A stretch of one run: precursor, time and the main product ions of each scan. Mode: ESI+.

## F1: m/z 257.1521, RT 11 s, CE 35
**>25%** 212.095
**<5%** 194.136

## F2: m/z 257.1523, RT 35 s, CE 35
**>25%** 212.095
**5-25%** 194.137
**<5%** 90.092 194.119 240.143

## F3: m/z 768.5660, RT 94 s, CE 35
**>25%** 319.108 375.171
**5-25%** 184.073 263.046
**<5%** 57.070 431.234

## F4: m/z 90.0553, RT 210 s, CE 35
**>25%** 72.081
**5-25%** 52.479 71.828

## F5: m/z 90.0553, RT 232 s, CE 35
**>25%** 72.081
**5-25%** 79.903 86.972 90.056

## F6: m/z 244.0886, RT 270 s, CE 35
**>25%** 86.097 113.035 132.066
**5-25%** 162.112

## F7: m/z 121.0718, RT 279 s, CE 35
**>25%** 61.040

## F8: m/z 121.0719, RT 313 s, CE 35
**>25%** 100.025 118.035
**5-25%** 57.013 82.014 83.050

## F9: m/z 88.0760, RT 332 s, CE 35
**>25%** 72.081
**5-25%** 60.146 71.683 79.834 82.104

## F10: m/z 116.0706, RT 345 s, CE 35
**>25%** 70.066 116.071

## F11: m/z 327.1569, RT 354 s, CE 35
**>25%** 212.095

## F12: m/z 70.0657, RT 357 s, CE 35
**>25%** 70.066
**<5%** 68.050

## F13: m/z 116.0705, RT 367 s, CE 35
**>25%** 70.066 116.071

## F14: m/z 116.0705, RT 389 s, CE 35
**>25%** 70.066 116.071

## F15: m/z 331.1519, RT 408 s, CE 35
**>25%** 212.095

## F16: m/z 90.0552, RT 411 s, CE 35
**>25%** 72.081 90.055
**5-25%** 69.415

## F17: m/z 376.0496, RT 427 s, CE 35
**>25%** 126.022

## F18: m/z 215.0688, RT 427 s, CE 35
**>25%** 90.055
**5-25%** 126.022
**<5%** 90.078

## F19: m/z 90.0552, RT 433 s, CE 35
**>25%** 90.055
**5-25%** 66.246 66.417 66.839 73.482 82.649 85.388

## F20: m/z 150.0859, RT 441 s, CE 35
**>25%** 86.051 87.055 133.060
**5-25%** 150.087
**<5%** 103.078 104.062 104.081 132.056

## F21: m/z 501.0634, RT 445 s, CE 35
**>25%** 126.022
**5-25%** 251.037
**<5%** 125.983

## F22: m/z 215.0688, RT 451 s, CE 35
**>25%** 90.055
**5-25%** 126.022

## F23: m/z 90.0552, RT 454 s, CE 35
**>25%** 90.055
**5-25%** 72.081 84.033

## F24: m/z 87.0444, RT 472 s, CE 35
**>25%** 70.037 87.044
**<5%** 61.029 69.034 69.053

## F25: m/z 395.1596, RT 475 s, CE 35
**>25%** 184.073
**<5%** 86.097 125.000

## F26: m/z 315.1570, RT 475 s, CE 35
**>25%** 212.095
**5-25%** 184.073

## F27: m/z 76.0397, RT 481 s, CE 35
**>25%** 76.040

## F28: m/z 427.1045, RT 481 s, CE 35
**>25%** 244.040
**5-25%** 86.097 202.977 350.021 368.032
**<5%** 72.081 104.107

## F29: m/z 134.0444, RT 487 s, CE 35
**>25%** 74.024 88.040
**5-25%** 116.034 134.045
**<5%** 70.029 88.061

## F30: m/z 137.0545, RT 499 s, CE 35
**>25%** 76.031 79.973 91.050 96.045 108.898 119.989

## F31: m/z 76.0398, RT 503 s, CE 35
**>25%** 76.040
**5-25%** 53.531 60.289 65.189

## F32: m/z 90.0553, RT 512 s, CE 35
**>25%** 72.081 90.056
**5-25%** 50.897 72.102

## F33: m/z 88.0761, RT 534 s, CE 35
**>25%** 72.081
**5-25%** 59.593 78.110 80.376

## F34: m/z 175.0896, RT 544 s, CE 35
**>25%** 53.006 59.071 70.066 88.022 88.040 113.071 116.034 128.081 132.874 134.045 158.081 159.076

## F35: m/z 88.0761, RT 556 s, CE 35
**>25%** 72.081
**5-25%** 59.302

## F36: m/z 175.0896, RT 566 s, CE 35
**>25%** 53.949 75.039 85.004 88.040 100.098 113.071 130.033 134.045 143.814 158.081 159.077

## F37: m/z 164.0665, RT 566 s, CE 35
**>25%** 73.065 118.086 120.081 124.087 149.024

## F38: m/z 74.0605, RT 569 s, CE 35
**>25%** 66.726 68.866 72.130

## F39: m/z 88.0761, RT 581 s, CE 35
**>25%** 72.081
**5-25%** 57.087 66.948 78.969

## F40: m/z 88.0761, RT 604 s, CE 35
**>25%** 72.081
**5-25%** 70.071 74.004 85.962

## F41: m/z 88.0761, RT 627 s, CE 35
**>25%** 72.081
**5-25%** 54.200 65.714

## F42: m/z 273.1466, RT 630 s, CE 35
**>25%** 212.095

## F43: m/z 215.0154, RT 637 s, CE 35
**>25%** 215.016
**5-25%** 55.066 90.093 177.946 201.800

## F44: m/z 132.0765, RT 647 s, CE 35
**>25%** 86.061 86.097 90.055 132.078
**5-25%** 86.052

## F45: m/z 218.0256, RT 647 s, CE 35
**>25%** 58.006 109.028 147.031 176.961 194.934 218.027

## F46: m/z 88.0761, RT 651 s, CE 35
**>25%** 72.081
**5-25%** 64.633

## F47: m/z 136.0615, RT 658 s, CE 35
**>25%** 136.062
**<5%** 58.006 72.968

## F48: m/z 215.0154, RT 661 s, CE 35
**>25%** 215.016
**5-25%** 51.959 90.092 125.006 147.157

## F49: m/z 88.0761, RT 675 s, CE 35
**>25%** 72.081
**5-25%** 52.506 60.163

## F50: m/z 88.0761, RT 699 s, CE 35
**>25%** 72.081
**5-25%** 65.394 65.833 69.170 69.840 74.668

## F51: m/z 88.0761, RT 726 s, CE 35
**>25%** 72.081
**5-25%** 60.018 61.918 67.145 83.182

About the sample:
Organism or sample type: Mus musculus
Mass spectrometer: Thermo Q Exactive Orbitrap
This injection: treatment: 13C-glucose infusion of dam for 3 hours; genotype: wild type dam; time: embryonic day 15; material: fetal brain; health: normal pregnancy (euglycemic); chromatography: HILIC; SeQuant ZIC-HILIC (150 x 2.1mm,5um)
Title: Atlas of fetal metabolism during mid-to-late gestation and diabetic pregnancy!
